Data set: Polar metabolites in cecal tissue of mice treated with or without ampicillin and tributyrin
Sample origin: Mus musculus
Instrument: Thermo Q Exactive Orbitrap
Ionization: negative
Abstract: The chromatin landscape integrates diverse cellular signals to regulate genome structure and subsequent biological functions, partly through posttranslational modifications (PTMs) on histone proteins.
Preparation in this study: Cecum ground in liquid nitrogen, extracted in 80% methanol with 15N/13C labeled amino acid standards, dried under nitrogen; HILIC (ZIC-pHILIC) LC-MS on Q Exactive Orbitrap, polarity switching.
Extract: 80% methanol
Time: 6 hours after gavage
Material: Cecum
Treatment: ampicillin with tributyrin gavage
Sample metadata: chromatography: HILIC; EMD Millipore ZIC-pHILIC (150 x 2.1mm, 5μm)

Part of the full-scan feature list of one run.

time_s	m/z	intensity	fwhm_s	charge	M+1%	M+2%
527	90.010	1.2e5	10	-	-	-
527	138.067	1.1e5	10	-	-	-
527	93.010	9.8e4	8	-	-	-
527	81.046	9.1e4	12	-	-	-
527	173.083	9.0e4	10	-	-	-
527	121.041	8.3e4	8	-	-	-
527	144.057	8.2e4	10	-	-	-
527	175.062	8.1e4	12	-	-	-
527	108.057	7.4e4	10	-	-	-
527	94.005	6.9e4	10	-	-	-
527	162.067	6.8e4	12	-	-	-
527	146.072	6.8e4	10	-	-	-
527	177.078	6.3e4	10	-	-	-
527	134.072	6.1e4	10	-	-	-
527	226.083	6.1e4	15	-	-	-
527	160.052	5.9e4	10	-	-	-
527	189.078	5.8e4	10	-	-	-
527	172.063	5.8e4	15	-	-	-
527	184.062	5.7e4	25	-	-	-
527	190.073	5.7e4	8	-	-	-
527	202.073	5.4e4	12	-	-	-
527	135.068	5.2e4	10	-	-	-
527	164.047	5.0e4	10	-	-	-
527	213.089	4.9e4	8	-	-	-
527	158.047	4.8e4	6	-	-	-
527	67.030	4.5e4	23	-	-	-
527	97.041	4.4e4	23	-	-	-
527	150.031	4.3e4	8	-	-	-
527	146.036	4.3e4	8	-	-	-
527	116.025	4.2e4	23	-	-	-
527	119.025	4.2e4	8	-	-	-
527	161.083	4.2e4	8	-	-	-
527	148.063	4.1e4	6	-	-	-
527	174.078	4.1e4	10	-	-	-
527	97.005	4.0e4	8	-	-	-
527	104.026	3.9e4	10	-	-	-
527	84.029	3.8e4	10	-	-	-
527	138.031	3.6e4	19	-	-	-
527	216.089	3.6e4	8	-	-	-
528	528.264	2.2e5	17	1	29	4
